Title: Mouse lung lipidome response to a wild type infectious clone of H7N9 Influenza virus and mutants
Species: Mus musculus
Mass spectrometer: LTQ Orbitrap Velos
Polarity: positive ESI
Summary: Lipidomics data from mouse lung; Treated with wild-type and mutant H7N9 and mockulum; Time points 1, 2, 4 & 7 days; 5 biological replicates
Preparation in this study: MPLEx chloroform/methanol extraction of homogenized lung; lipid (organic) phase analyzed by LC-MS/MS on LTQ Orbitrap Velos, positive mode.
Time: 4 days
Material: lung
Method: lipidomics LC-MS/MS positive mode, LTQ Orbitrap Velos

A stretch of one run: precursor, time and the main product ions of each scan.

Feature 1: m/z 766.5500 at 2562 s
BEGIN PEAKS
'184.051': 8
'364.187': 2
'549.517': 100
'550.517': 4
'561.359': 2
'575.558': 2
'577.732': 4
'581.432': 3
'607.456': 2
'617.881': 3
'625.567': 63
'626.394': 3
'629.582': 3
'649.642': 5
'668.253': 2
'672.766': 2
'685.771': 5
'703.635': 5
'721.582': 6
'731.698': 7
'748.662': 18
'749.629': 9
END PEAKS

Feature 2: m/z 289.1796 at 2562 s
BEGIN PEAKS
'106.084': 18
'107.100': 23
'114.006': 15
'129.154': 6
'165.126': 7
'179.015': 10
'191.142': 6
'205.049': 8
'207.070': 14
'215.217': 6
'228.122': 20
'229.155': 27
'231.110': 16
'243.939': 10
'245.182': 8
'247.190': 7
'253.244': 16
'254.150': 12
'261.148': 15
'271.244': 100
'272.244': 15
'280.760': 6
END PEAKS

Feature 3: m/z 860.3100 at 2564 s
BEGIN PEAKS
'261.997': 3
'317.189': 4
'562.471': 7
'600.563': 12
'604.181': 3
'620.389': 3
'624.574': 3
'653.676': 5
'654.668': 6
'674.621': 10
'675.589': 69
'742.492': 3
'762.487': 7
'770.676': 4
'771.603': 3
'773.617': 17
'800.669': 4
'802.564': 100
'828.693': 4
'842.049': 11
'842.822': 22
'843.863': 9
END PEAKS

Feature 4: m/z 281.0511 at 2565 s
BEGIN PEAKS
'99.084': 4
'123.135': 6
'149.080': 5
'151.093': 6
'167.080': 5
'169.093': 4
'185.116': 4
'203.138': 4
'206.134': 4
'217.272': 4
'220.220': 4
'221.108': 9
'223.207': 6
'225.210': 4
'235.272': 7
'237.254': 4
'239.248': 8
'245.255': 28
'253.205': 8
'263.166': 100
'264.013': 4
'264.973': 4
END PEAKS

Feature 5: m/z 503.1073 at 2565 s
BEGIN PEAKS
'137.866': 1
'147.066': 7
'149.045': 100
'155.821': 1
'167.055': 21
'193.843': 1
'221.084': 18
'225.047': 1
'227.253': 1
'239.095': 9
'248.979': 2
'281.051': 67
'299.062': 76
'326.965': 12
'341.018': 12
'344.976': 45
'359.028': 21
'399.007': 2
'415.036': 38
'430.078': 1
'498.474': 1
END PEAKS

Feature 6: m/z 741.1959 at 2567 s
BEGIN PEAKS
'184.133': 16
'463.374': 9
'502.477': 8
'503.410': 14
'506.451': 8
'524.421': 9
'586.651': 10
'600.546': 20
'609.381': 9
'642.670': 11
'643.556': 25
'659.755': 11
'667.560': 8
'680.621': 10
'681.649': 23
'682.610': 29
'695.898': 13
'696.546': 15
'709.534': 10
'722.660': 11
'723.621': 100
'724.555': 9
END PEAKS

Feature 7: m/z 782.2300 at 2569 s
BEGIN PEAKS
'183.990': 3
'564.369': 1
'641.642': 2
'723.639': 1
'746.666': 1
'747.360': 2
'764.578': 1
'782.227': 100
END PEAKS

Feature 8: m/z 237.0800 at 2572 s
BEGIN PEAKS
'116.968': 56
'134.979': 8
'152.989': 2
'195.036': 100
'237.083': 15
END PEAKS

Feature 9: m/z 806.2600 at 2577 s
BEGIN PEAKS
'281.112': 28
'283.133': 19
'299.129': 11
'341.280': 11
'355.126': 23
'356.074': 12
'357.190': 32
'371.117': 49
'372.223': 23
'373.180': 24
'429.197': 25
'430.246': 19
'431.266': 33
'445.230': 17
'446.175': 19
'447.260': 35
'503.047': 33
'504.140': 31
'505.164': 77
'521.222': 19
'742.079': 22
'743.269': 100
END PEAKS

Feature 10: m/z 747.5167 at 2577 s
BEGIN PEAKS
'99.102': 5
'124.904': 6
'184.073': 100
'185.078': 13
'273.089': 5
'292.945': 5
'317.395': 6
'325.029': 5
'399.090': 5
'402.824': 6
'629.672': 6
'663.936': 5
END PEAKS

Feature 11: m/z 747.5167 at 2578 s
BEGIN PEAKS
'184.082': 20
'301.114': 7
'337.309': 7
'362.400': 11
'363.307': 15
'364.390': 11
'365.270': 19
'393.289': 8
'433.305': 9
'463.353': 7
'469.446': 27
'491.422': 7
'509.325': 8
'575.587': 100
'621.521': 10
'649.607': 18
'687.668': 9
'688.635': 9
'691.679': 14
'729.573': 47
'730.576': 13
'747.522': 53
END PEAKS

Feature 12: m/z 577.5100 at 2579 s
BEGIN PEAKS
'137.137': 15
'149.130': 13
'163.061': 16
'175.117': 13
'178.114': 15
'221.157': 16
'239.242': 37
'240.166': 38
'241.167': 22
'245.149': 16
'246.142': 17
'263.208': 63
'264.247': 72
'265.176': 40
'314.332': 12
'319.265': 47
'320.220': 100
'321.243': 65
'503.575': 38
'521.535': 12
'559.430': 38
'560.427': 14
END PEAKS

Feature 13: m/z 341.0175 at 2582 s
BEGIN PEAKS
'91.057': 1
'95.086': 1
'324.987': 37
'326.966': 1
'341.018': 100
END PEAKS

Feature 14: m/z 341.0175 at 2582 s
BEGIN PEAKS
'109.081': 6
'123.035': 6
'155.044': 5
'209.097': 3
'239.231': 3
'253.223': 4
'265.308': 3
'266.317': 4
'281.215': 21
'283.254': 5
'285.302': 7
'295.307': 10
'296.337': 7
'297.228': 3
'299.171': 10
'305.361': 6
'312.376': 3
'322.217': 14
'323.285': 34
'324.356': 14
'325.108': 100
'325.960': 35
END PEAKS

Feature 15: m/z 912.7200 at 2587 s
BEGIN PEAKS
'287.090': 18
'465.238': 12
'623.662': 13
'651.881': 12
'652.625': 19
'699.453': 14
'727.668': 27
'772.462': 11
'792.540': 100
'793.554': 37
'803.971': 11
'825.667': 62
'826.673': 17
'828.208': 24
'853.571': 17
'874.454': 17
'877.691': 24
'878.928': 21
'880.567': 19
'881.593': 20
'894.407': 29
'895.499': 27
END PEAKS

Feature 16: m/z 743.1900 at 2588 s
BEGIN PEAKS
'195.000': 5
'253.196': 2
'342.345': 2
'382.308': 3
'383.362': 4
'487.871': 2
'549.610': 5
'571.582': 11
'601.677': 38
'602.677': 100
'603.885': 3
'613.559': 3
'643.461': 2
'645.711': 2
'680.537': 2
'683.725': 2
'684.683': 4
'698.499': 2
'708.657': 3
'724.620': 2
'725.504': 8
'726.646': 2
END PEAKS

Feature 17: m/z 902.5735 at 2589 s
BEGIN PEAKS
'286.917': 27
'455.332': 12
'456.408': 17
'469.277': 25
'470.420': 14
'599.450': 9
'603.653': 12
'618.303': 9
'688.599': 8
'717.653': 21
'741.566': 10
'756.727': 9
'791.539': 36
'815.554': 32
'816.461': 14
'817.510': 100
'818.565': 20
'839.603': 8
'842.595': 41
'844.535': 27
'846.554': 7
'884.630': 32
END PEAKS

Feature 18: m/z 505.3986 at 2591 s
BEGIN PEAKS
'223.194': 5
'281.138': 16
'282.093': 21
'283.088': 38
'283.834': 4
'300.194': 6
'333.387': 8
'341.118': 6
'343.069': 9
'353.199': 4
'380.358': 6
'415.059': 6
'416.066': 6
'417.247': 20
'432.365': 4
'445.359': 10
'449.459': 4
'460.259': 100
'487.447': 36
'488.374': 9
'489.151': 8
'497.746': 12
END PEAKS

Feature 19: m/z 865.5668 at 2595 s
BEGIN PEAKS
'355.215': 16
'505.244': 20
'563.492': 24
'577.677': 23
'581.006': 18
'584.667': 19
'601.721': 25
'602.707': 56
'654.243': 16
'679.567': 15
'680.698': 100
'735.592': 18
'780.533': 15
'791.537': 33
'801.471': 16
'802.448': 30
'805.559': 41
'807.604': 32
'820.535': 16
'830.693': 17
'847.680': 70
'848.636': 40
END PEAKS

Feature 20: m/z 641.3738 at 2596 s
BEGIN PEAKS
'195.061': 66
'196.001': 14
'206.970': 5
'223.000': 9
'281.101': 5
'341.228': 17
'342.242': 6
'355.106': 40
'371.065': 49
'445.127': 22
'457.291': 7
'512.338': 8
'525.201': 5
'579.552': 18
'583.482': 7
'584.415': 9
'593.133': 100
'597.524': 11
'607.291': 21
'623.665': 9
'624.605': 34
'625.639': 16
END PEAKS

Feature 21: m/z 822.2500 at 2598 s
BEGIN PEAKS
'120.966': 10
'124.037': 3
'173.789': 2
'176.993': 3
'184.073': 100
'185.076': 3
'195.003': 34
'196.007': 3
'197.005': 2
'201.780': 2
'205.032': 2
'222.014': 40
'223.019': 5
'380.904': 2
'407.325': 2
'479.136': 2
'619.694': 2
'622.492': 3
'627.531': 4
'639.491': 4
'649.514': 5
'658.484': 2
END PEAKS

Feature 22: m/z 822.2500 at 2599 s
BEGIN PEAKS
'184.021': 20
'221.990': 35
'577.563': 9
'603.686': 5
'604.589': 10
'622.629': 16
'623.607': 11
'626.658': 7
'627.787': 14
'637.596': 21
'647.682': 18
'648.576': 18
'649.581': 100
'650.508': 25
'681.667': 7
'720.621': 29
'762.670': 13
'763.583': 14
'778.575': 5
'779.612': 8
'803.699': 18
'804.636': 62
END PEAKS

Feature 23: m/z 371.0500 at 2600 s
BEGIN PEAKS
'116.968': 14
'118.984': 2
'159.015': 3
'161.030': 1
'192.897': 2
'195.036': 100
'237.083': 1
'252.955': 2
'268.950': 8
'285.010': 2
'295.002': 2
'310.997': 10
'329.007': 11
'353.044': 4
'355.070': 2
'371.055': 6
END PEAKS

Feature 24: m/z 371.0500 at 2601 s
BEGIN PEAKS
'111.074': 3
'128.965': 14
'147.118': 9
'161.100': 2
'194.989': 21
'203.182': 2
'237.152': 3
'241.144': 14
'259.166': 39
'268.250': 2
'268.995': 4
'295.084': 12
'308.364': 3
'311.038': 8
'312.766': 3
'325.249': 3
'326.259': 5
'329.023': 98
'353.145': 23
'354.250': 3
'355.118': 100
'355.831': 4
END PEAKS

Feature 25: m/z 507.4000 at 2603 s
BEGIN PEAKS
'155.114': 3
'156.136': 3
'224.973': 1
'253.058': 2
'335.239': 1
'444.302': 2
'447.334': 3
'448.319': 4
'449.445': 2
'461.499': 14
'462.345': 100
'463.321': 1
'471.384': 2
'489.406': 12
'490.359': 3
'498.987': 1
END PEAKS

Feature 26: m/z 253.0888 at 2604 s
BEGIN PEAKS
'115.114': 3
'121.135': 4
'123.139': 5
'125.085': 4
'137.072': 4
'147.095': 3
'151.200': 4
'153.023': 3
'165.107': 3
'168.923': 6
'175.093': 4
'177.094': 2
'191.193': 3
'193.111': 17
'194.999': 78
'197.081': 10
'207.121': 8
'210.155': 5
'210.974': 85
'217.149': 17
'225.197': 6
'235.112': 100
END PEAKS

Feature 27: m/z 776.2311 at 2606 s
BEGIN PEAKS
'183.994': 2
'222.986': 2
'267.006': 2
'280.994': 15
'296.951': 7
'341.058': 4
'355.033': 15
'371.125': 25
'389.001': 5
'429.112': 25
'445.098': 23
'503.106': 43
'504.289': 1
'519.094': 13
'591.578': 3
'678.638': 1
'725.206': 1
'739.058': 2
'741.100': 100
'757.642': 3
'758.741': 3
END PEAKS

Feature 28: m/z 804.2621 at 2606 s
BEGIN PEAKS
'223.030': 9
'266.968': 9
'281.036': 42
'297.058': 14
'341.097': 13
'355.056': 44
'371.101': 58
'389.076': 9
'429.121': 62
'445.132': 46
'503.118': 100
'519.127': 26
'619.726': 16
'663.602': 6
'717.581': 4
'725.143': 4
'741.095': 74
'741.992': 4
'745.552': 4
'761.646': 6
'785.797': 6
'786.795': 9
END PEAKS

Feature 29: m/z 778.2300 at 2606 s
BEGIN PEAKS
'183.943': 20
'223.113': 5
'281.118': 9
'283.098': 6
'299.037': 4
'355.054': 10
'357.087': 7
'371.091': 11
'372.086': 6
'373.044': 10
'430.089': 5
'431.018': 13
'445.163': 4
'446.172': 6
'447.063': 8
'503.050': 13
'504.091': 9
'505.030': 29
'521.191': 7
'637.486': 15
'741.910': 10
'743.161': 100
END PEAKS

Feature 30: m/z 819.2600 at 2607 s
BEGIN PEAKS
'194.953': 5
'198.955': 2
'339.357': 2
'415.273': 1
'575.535': 57
'576.435': 2
'600.568': 1
'601.578': 68
'602.561': 72
'603.398': 1
'625.620': 9
'633.626': 7
'634.673': 8
'646.680': 2
'647.541': 100
'648.160': 5
'665.570': 2
'773.686': 2
'774.597': 3
'783.597': 1
'800.621': 2
'801.680': 3
END PEAKS

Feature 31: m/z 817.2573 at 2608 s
BEGIN PEAKS
'184.073': 81
'185.076': 7
'195.001': 7
'198.974': 100
'216.986': 5
'240.131': 4
'255.234': 3
'513.259': 6
'515.277': 5
'535.244': 5
'780.260': 5
'788.263': 4
END PEAKS

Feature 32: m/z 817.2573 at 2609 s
BEGIN PEAKS
'184.015': 55
'198.988': 62
'341.014': 9
'513.341': 17
'515.361': 9
'535.407': 19
'599.510': 78
'600.618': 100
'623.695': 9
'630.724': 20
'631.601': 97
'632.641': 73
'640.603': 9
'641.610': 24
'645.613': 81
'663.651': 16
'743.482': 10
'756.846': 10
'757.708': 16
'784.752': 10
'798.612': 49
'799.719': 41
END PEAKS

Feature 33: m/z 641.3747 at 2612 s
BEGIN PEAKS
'195.008': 100
'279.300': 4
'283.260': 6
'301.182': 5
'309.146': 3
'312.240': 3
'339.370': 4
'341.366': 17
'378.182': 3
'439.452': 3
'456.500': 13
'553.983': 3
'559.978': 4
'560.593': 3
'567.310': 4
'575.548': 3
'578.541': 5
'583.511': 4
'596.432': 7
'622.860': 6
'623.739': 15
'624.681': 9
END PEAKS

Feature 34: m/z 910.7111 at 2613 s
BEGIN PEAKS
'283.077': 32
'284.086': 13
'430.236': 14
'587.444': 16
'603.525': 12
'628.647': 18
'648.476': 18
'649.598': 14
'650.674': 100
'725.590': 40
'727.683': 14
'770.576': 16
'791.567': 30
'823.609': 46
'828.604': 15
'831.268': 15
'848.750': 14
'850.633': 15
'852.743': 20
'867.024': 17
'892.570': 61
'893.651': 34
END PEAKS

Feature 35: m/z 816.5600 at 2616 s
BEGIN PEAKS
'184.043': 9
'198.990': 17
'341.409': 3
'463.323': 1
'513.302': 2
'535.388': 5
'537.264': 2
'599.546': 41
'624.672': 3
'629.697': 7
'630.612': 7
'631.639': 100
'639.622': 2
'641.600': 1
'645.544': 5
'663.625': 3
'743.649': 2
'757.615': 2
'780.686': 3
'784.611': 2
'798.553': 10
'799.644': 5
END PEAKS

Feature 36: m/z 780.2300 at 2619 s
BEGIN PEAKS
'95.086': 1
'100.112': 2
'125.000': 6
'146.982': 2
'184.073': 100
'185.077': 15
'186.077': 3
'198.974': 12
'216.982': 1
'374.802': 1
'415.970': 1
'430.116': 1
'488.907': 1
'545.997': 1
'639.496': 2
'684.174': 1
END PEAKS

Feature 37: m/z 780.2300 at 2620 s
BEGIN PEAKS
'184.034': 54
'185.060': 8
'199.023': 6
'281.046': 4
'375.151': 4
'392.311': 4
'419.437': 6
'431.136': 7
'447.181': 4
'506.212': 6
'563.596': 100
'593.578': 6
'597.516': 7
'639.494': 38
'681.614': 8
'719.773': 6
'721.658': 14
'735.662': 16
'737.754': 6
'745.153': 42
'761.663': 12
'762.646': 30
END PEAKS

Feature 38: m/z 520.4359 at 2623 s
BEGIN PEAKS
'155.148': 7
'390.365': 8
'416.142': 6
'419.329': 9
'431.246': 6
'439.295': 12
'447.349': 29
'456.684': 7
'457.440': 26
'458.355': 7
'460.398': 13
'461.421': 8
'462.333': 8
'474.545': 15
'475.381': 100
'476.340': 5
'501.598': 15
'502.501': 75
'503.342': 50
'504.250': 23
'512.046': 15
'520.429': 33
END PEAKS

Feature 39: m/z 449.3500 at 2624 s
BEGIN PEAKS
'100.049': 11
'141.072': 78
'142.106': 57
'143.102': 15
'149.041': 6
'149.966': 4
'150.995': 2
'288.217': 5
'289.214': 39
'290.183': 100
'291.149': 98
'307.194': 6
'308.268': 21
'309.187': 21
'313.341': 1
'391.428': 1
'393.130': 3
'403.391': 2
'404.288': 4
'430.422': 2
'431.335': 9
'432.313': 2
END PEAKS

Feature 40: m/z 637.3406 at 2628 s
BEGIN PEAKS
'173.012': 2
'215.040': 4
'229.086': 6
'281.136': 3
'285.097': 6
'297.040': 15
'311.129': 5
'318.967': 2
'337.167': 3
'353.161': 22
'367.144': 10
'375.079': 36
'376.052': 3
'385.212': 5
'417.182': 3
'431.173': 100
'432.149': 11
'525.237': 2
'581.305': 41
'591.537': 2
'605.423': 2
'619.515': 4
END PEAKS

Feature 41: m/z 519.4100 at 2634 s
BEGIN PEAKS
'122.997': 8
'281.135': 16
'291.241': 8
'313.156': 8
'407.794': 11
'415.076': 15
'429.304': 7
'431.388': 15
'437.304': 7
'445.374': 7
'456.233': 9
'459.240': 12
'460.431': 7
'461.304': 14
'474.337': 44
'476.499': 8
'483.797': 8
'487.441': 7
'500.768': 12
'501.492': 100
'502.494': 32
'503.214': 30
END PEAKS

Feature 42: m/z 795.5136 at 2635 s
BEGIN PEAKS
'194.967': 34
'313.390': 1
'339.299': 7
'340.327': 9
'438.255': 2
'439.299': 2
'578.644': 3
'601.597': 34
'602.553': 1
'623.584': 100
'624.580': 4
'641.563': 5
'654.551': 1
'714.615': 3
'732.755': 1
'735.384': 1
'736.508': 1
'777.619': 4
END PEAKS

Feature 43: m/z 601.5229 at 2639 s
BEGIN PEAKS
'135.021': 17
'147.074': 9
'149.040': 16
'161.058': 10
'163.066': 13
'175.180': 15
'177.111': 12
'191.118': 7
'245.280': 19
'247.229': 23
'263.228': 74
'265.226': 100
'301.306': 9
'313.278': 14
'314.291': 10
'319.253': 97
'321.343': 22
'339.347': 13
'509.562': 11
'527.528': 33
'545.579': 15
'583.523': 12
END PEAKS

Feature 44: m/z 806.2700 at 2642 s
BEGIN PEAKS
'183.988': 36
'281.011': 13
'372.169': 14
'373.159': 14
'429.243': 11
'431.107': 17
'445.238': 13
'447.195': 16
'503.009': 19
'504.219': 11
'505.099': 37
'620.777': 12
'621.573': 50
'665.574': 50
'701.454': 12
'719.571': 31
'723.625': 11
'724.647': 14
'743.231': 38
'746.621': 11
'787.690': 36
'788.550': 100
END PEAKS

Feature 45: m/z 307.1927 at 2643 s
BEGIN PEAKS
'123.134': 3
'137.118': 2
'139.170': 2
'141.063': 22
'148.977': 100
'151.094': 1
'167.005': 25
'169.057': 2
'191.172': 1
'207.195': 2
'209.195': 1
'233.150': 2
'243.108': 3
'247.145': 4
'249.127': 2
'250.235': 2
'251.117': 3
'261.253': 4
'265.200': 5
'271.205': 4
'289.218': 45
'290.165': 2
END PEAKS

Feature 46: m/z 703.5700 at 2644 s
BEGIN PEAKS
'183.985': 100
'184.999': 29
'185.972': 11
'643.563': 2
'645.445': 1
'685.591': 19
'686.656': 2
END PEAKS

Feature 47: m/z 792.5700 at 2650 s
BEGIN PEAKS
'184.036': 2
'199.017': 2
'437.249': 11
'463.285': 3
'575.556': 100
'576.502': 2
'581.137': 1
'605.651': 8
'606.621': 10
'607.623': 61
'608.526': 3
'621.572': 2
'651.604': 21
'711.781': 2
'713.058': 2
'729.254': 5
'730.099': 4
'734.601': 2
'747.629': 3
'757.583': 2
'774.558': 5
'775.645': 3
END PEAKS

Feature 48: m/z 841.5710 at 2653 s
BEGIN PEAKS
'518.479': 2
'603.532': 2
'622.485': 2
'625.540': 39
'655.549': 6
'656.610': 8
'657.596': 100
'658.472': 3
'701.678': 2
'702.658': 2
'723.529': 8
'724.560': 3
'744.701': 2
'755.435': 2
'757.422': 4
'768.460': 2
'779.518': 2
'782.393': 2
'783.415': 2
'784.522': 2
'806.611': 2
'824.543': 13
END PEAKS

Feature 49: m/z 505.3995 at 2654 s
BEGIN PEAKS
'154.974': 10
'260.272': 9
'270.087': 6
'281.023': 11
'282.025': 11
'283.084': 17
'312.258': 9
'342.950': 7
'375.278': 12
'405.296': 7
'407.383': 14
'417.144': 16
'418.232': 7
'442.340': 14
'443.343': 7
'445.312': 17
'447.355': 16
'459.537': 15
'460.373': 100
'487.306': 48
'488.188': 15
'489.322': 13
END PEAKS

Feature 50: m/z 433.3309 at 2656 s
BEGIN PEAKS
'85.103': 33
'99.066': 16
'127.074': 57
'141.018': 70
'148.985': 21
'167.046': 3
'209.023': 4
'210.979': 5
'239.107': 4
'275.097': 100
'289.087': 95
'293.151': 30
'307.150': 24
'313.352': 3
'318.986': 5
'320.921': 43
'321.917': 4
'322.924': 34
'345.007': 6
'388.231': 4
'415.415': 14
'416.343': 6
END PEAKS

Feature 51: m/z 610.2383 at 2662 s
BEGIN PEAKS
'104.107': 19
'105.111': 4
'149.045': 16
'167.055': 2
'184.073': 45
'185.077': 8
'186.078': 3
'221.084': 24
'225.044': 3
'237.078': 3
'239.095': 13
'266.999': 3
'281.051': 14
'285.010': 26
'299.061': 17
'344.977': 6
'355.070': 100
'400.986': 10
'415.036': 9
'418.995': 6
'425.323': 3
'591.453': 4
END PEAKS

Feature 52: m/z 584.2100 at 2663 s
BEGIN PEAKS
'163.060': 2
'237.079': 100
'238.080': 31
'239.076': 55
'311.098': 5
'312.099': 3
'313.096': 6
END PEAKS

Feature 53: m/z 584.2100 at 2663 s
BEGIN PEAKS
'237.041': 15
'238.027': 6
'239.036': 12
'311.080': 1
'313.088': 2
'371.090': 1
'372.086': 2
'373.084': 4
'533.347': 1
'535.140': 100
END PEAKS

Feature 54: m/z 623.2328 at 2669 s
BEGIN PEAKS
'195.055': 15
'217.129': 13
'218.083': 13
'291.122': 15
'307.309': 14
'313.233': 33
'367.278': 27
'371.157': 22
'372.121': 28
'511.266': 14
'535.228': 15
'559.529': 47
'560.581': 15
'563.346': 44
'564.477': 12
'565.406': 40
'567.282': 100
'577.661': 37
'578.492': 29
'604.571': 66
'605.496': 81
'606.414': 16
END PEAKS

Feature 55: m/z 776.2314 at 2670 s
BEGIN PEAKS
'184.063': 50
'281.103': 16
'297.161': 15
'355.143': 24
'371.121': 34
'388.784': 8
'392.285': 9
'429.140': 29
'445.142': 28
'503.150': 56
'519.111': 23
'591.710': 32
'593.582': 9
'635.742': 12
'652.712': 8
'716.652': 9
'717.542': 35
'725.054': 7
'740.539': 14
'741.292': 100
'757.709': 13
'758.651': 48
END PEAKS

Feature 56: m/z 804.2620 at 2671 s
BEGIN PEAKS
'184.057': 37
'280.981': 29
'341.023': 8
'355.099': 36
'361.344': 10
'371.076': 31
'387.321': 11
'418.277': 21
'429.171': 34
'444.285': 23
'445.149': 34
'503.188': 47
'519.141': 18
'605.536': 16
'609.618': 14
'619.620': 82
'663.638': 27
'717.644': 7
'741.194': 32
'745.683': 15
'785.725': 13
'786.589': 100
END PEAKS

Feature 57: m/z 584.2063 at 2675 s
BEGIN PEAKS
'163.061': 1
'237.079': 61
'238.080': 39
'239.076': 100
'240.077': 22
'241.072': 18
'311.098': 2
'312.099': 2
'313.095': 8
'314.098': 3
'315.094': 4
'357.074': 1
END PEAKS

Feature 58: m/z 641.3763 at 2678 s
BEGIN PEAKS
'194.995': 100
'283.228': 4
'339.291': 5
'341.305': 8
'356.215': 4
'456.393': 13
'477.062': 5
'483.345': 4
'511.455': 7
'517.551': 22
'527.034': 4
'536.209': 5
'543.490': 6
'565.498': 7
'578.483': 21
'581.532': 8
'595.363': 5
'596.517': 13
'605.340': 6
'622.832': 8
'623.515': 19
'624.589': 10
END PEAKS

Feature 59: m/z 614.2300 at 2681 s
BEGIN PEAKS
'135.977': 6
'211.067': 7
'253.748': 6
'327.291': 15
'378.880': 6
'387.355': 5
'401.342': 6
'408.085': 5
'457.170': 100
'513.233': 55
'569.292': 11
END PEAKS

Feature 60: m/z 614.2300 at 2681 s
BEGIN PEAKS
'269.223': 3
'270.213': 1
'327.267': 32
'328.331': 11
'343.313': 1
'357.073': 6
'358.049': 2
'359.080': 4
'513.179': 2
'533.254': 1
'537.167': 6
'550.551': 1
'551.425': 2
'552.338': 1
'569.300': 100
'570.071': 4
'579.467': 1
'581.068': 2
'595.598': 2
'596.499': 4
'597.279': 5
'605.529': 2
END PEAKS
